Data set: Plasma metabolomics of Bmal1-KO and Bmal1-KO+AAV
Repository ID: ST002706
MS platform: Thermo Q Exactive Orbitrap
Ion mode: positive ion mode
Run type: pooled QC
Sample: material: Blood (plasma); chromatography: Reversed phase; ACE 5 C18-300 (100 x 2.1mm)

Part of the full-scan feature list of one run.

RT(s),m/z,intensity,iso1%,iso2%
55,125.960,5.0e4,-,-
55,393.082,4.8e4,-,-
55,89.940,4.2e4,-,-
55,191.104,4.3e4,-,-
55,126.989,3.4e4,-,-
56,156.042,2.2e5,14,-
56,160.060,1.1e5,-,-
56,154.966,1.4e5,-,-
56,173.051,1.4e5,-,-
56,125.964,4.8e4,-,-
57,258.182,5.2e4,-,-
57,159.101,3.8e4,-,-
57,113.964,2.7e5,-,-
57,236.938,6.9e4,-,-
57,142.961,6.0e4,-,-
57,123.093,7.9e4,-,-
57,91.028,7.2e4,-,-
57,141.103,7.2e4,-,-
57,275.191,6.0e4,-,-
57,97.969,5.0e4,-,-
57,93.074,2.6e5,-,-
57,291.165,2.1e5,-,-
57,274.155,1.9e5,14,-
57,185.982,1.2e5,-,-
57,140.951,7.6e4,-,-
57,72.056,5.4e4,-,-
57,144.982,3.8e4,-,-
57,134.089,1.2e5,-,-
57,90.098,7.0e4,-,-
57,112.006,7.0e4,-,-
57,106.086,3.3e4,-,-
58,139.067,3.1e5,-,-
58,144.956,2.0e5,-,-
58,184.057,1.7e5,-,-
58,98.060,7.4e4,-,-
58,195.993,3.8e4,-,-
58,143.033,3.7e4,-,-
58,179.059,3.3e4,-,-
58,139.963,1.8e5,-,-
58,270.135,1.2e5,-,-
58,145.954,1.0e5,-,-
58,140.995,8.6e4,-,-
58,182.962,7.9e4,-,-
58,102.063,4.8e4,-,-
58,70.013,1.7e5,-,-
58,248.153,1.4e5,-,-
58,223.988,1.3e5,-,-
58,107.951,1.2e5,-,-
58,148.039,1.0e5,-,-
58,86.993,9.4e4,-,-
58,140.961,8.6e4,-,-
58,118.942,8.2e4,-,-
58,199.205,5.5e4,-,-
58,111.010,5.0e4,-,-
58,181.049,4.2e4,-,-
58,116.079,4.2e4,-,-
58,254.161,3.8e4,-,-
58,142.991,3.7e4,-,-
58,170.488,3.3e4,-,-
58,253.126,2.2e5,-,-
58,142.962,7.6e4,-,-
58,81.521,7.5e4,-,-
58,71.086,5.1e4,-,-
58,100.932,4.7e4,-,-
58,100.084,3.4e4,-,-
58,96.961,3.3e4,-,-
59,257.146,8.1e4,-,-
59,178.990,7.0e4,-,-
59,137.964,4.1e4,-,-
59,143.959,2.6e5,-,-
59,230.143,1.8e5,25,-
59,126.052,9.5e4,-,-
59,128.971,6.2e4,-,-
59,115.063,3.5e5,-,-
59,252.125,2.1e5,-,-
59,233.132,1.3e5,-,-
59,167.070,5.1e4,-,-
59,156.110,3.6e4,-,-
59,197.117,3.3e4,-,-
59,213.922,5.0e4,-,-
59,186.980,1.4e5,-,-
59,137.045,3.7e4,-,-
60,120.074,1.6e5,-,-
60,159.963,5.1e4,-,-
60,126.972,5.5e4,-,-
60,152.022,3.0e5,-,-
60,184.071,9.9e4,-,-
60,179.493,3.6e4,-,-
61,258.109,9.5e4,-,-
61,82.027,3.5e4,-,-
61,274.082,2.7e5,9,-
61,184.985,3.3e5,-,-
62,155.974,7.7e4,-,-
62,262.129,7.0e4,-,-
62,144.049,5.9e4,-,-
62,114.055,5.2e4,-,-
62,110.528,3.4e4,-,-
62,299.059,2.4e5,11,10
62,283.085,2.3e5,-,-
62,118.517,1.5e5,-,-
62,107.009,8.1e4,-,-
62,176.997,8.0e4,-,-
62,121.032,6.6e4,-,-
62,184.099,5.9e4,-,-
62,222.994,5.6e4,-,-
62,207.017,4.2e4,-,-
62,77.006,3.3e4,-,-
62,172.977,1.5e5,-,-
62,238.966,6.6e4,-,-
62,232.979,6.5e4,-,-
63,278.102,8.0e4,-,-
63,136.953,3.7e4,-,-
64,102.034,4.6e4,-,-
64,127.080,5.4e4,-,-
65,93.037,6.3e4,-,-
65,160.972,4.8e4,-,-
65,239.088,8.6e4,-,-
65,180.989,5.2e4,-,-
65,156.014,3.5e4,-,-
65,89.531,6.4e4,-,-
66,163.013,7.0e4,-,-
66,161.994,3.8e4,-,-
66,118.032,2.7e5,-,-
66,113.030,2.1e5,-,-
66,257.146,2.0e5,-,-
66,112.534,1.7e5,-,-
66,253.126,6.5e4,-,-
66,157.077,5.5e4,-,-
66,135.537,5.3e4,-,-
66,321.973,3.5e4,-,-
66,291.043,2.2e5,11,-
66,90.028,1.8e5,-,-
66,89.531,1.2e5,-,-
66,90.037,8.3e4,-,-
66,173.051,7.1e4,-,-
68,198.087,1.7e5,-,-
68,267.136,1.6e5,12,-
68,289.118,1.5e5,15,-
69,200.972,2.1e5,-,-
69,237.126,1.6e5,12,-
69,93.037,6.0e4,-,-
71,136.953,3.5e4,-,-
71,226.953,4.7e4,-,-
71,257.146,1.7e5,-,-
71,141.071,8.2e4,-,-
72,93.037,6.0e4,-,-
72,136.073,4.0e4,-,-
72,81.015,3.9e4,-,-
73,80.050,5.8e4,-,-
74,157.046,6.4e4,-,-
74,239.161,1.0e5,-,-
75,161.969,2.7e5,-,-
75,157.083,1.9e5,-,-
75,153.955,1.1e5,-,-
75,167.055,5.9e4,-,-
75,89.071,4.2e4,-,-
75,181.950,3.5e4,-,-
75,198.025,1.3e5,-,-
75,121.096,5.1e4,-,-
76,123.103,5.8e4,-,-
76,198.087,1.5e5,-,-
76,158.040,7.4e4,-,-
76,163.964,1.1e5,-,-
76,160.060,3.3e4,-,-
77,157.974,1.1e5,-,-
79,167.012,4.2e4,-,-
79,82.538,1.5e5,-,-
79,92.523,3.8e4,-,-
80,151.035,1.7e5,-,-
80,142.961,5.3e4,-,-
80,198.000,3.4e4,-,-
81,70.066,7.1e4,-,-
81,158.972,5.5e4,-,-
81,90.977,4.5e4,-,-
82,130.017,1.7e5,-,-
84,143.081,4.0e4,-,-
86,131.974,5.8e4,-,-
88,91.028,7.9e4,-,-
88,162.076,3.3e4,-,-
90,100.033,5.1e4,-,-
91,257.146,2.0e5,-,-
91,142.961,5.3e4,-,-
91,172.040,2.0e5,-,-
91,102.055,1.6e5,-,-
91,90.020,4.1e4,-,-
91,193.989,3.8e4,-,-
91,194.022,3.7e4,-,-
91,108.081,4.5e4,-,-
92,88.525,6.4e4,-,-
93,158.972,5.1e4,-,-
97,143.996,3.2e5,-,-
98,129.052,3.6e5,5,-
98,107.070,6.1e4,-,-
101,146.029,1.1e5,-,-
103,142.962,5.0e4,-,-
104,136.953,3.5e4,-,-
105,227.076,3.4e5,-,-
105,79.520,5.6e4,-,-
105,251.142,4.7e4,-,-
105,87.027,4.4e4,-,-
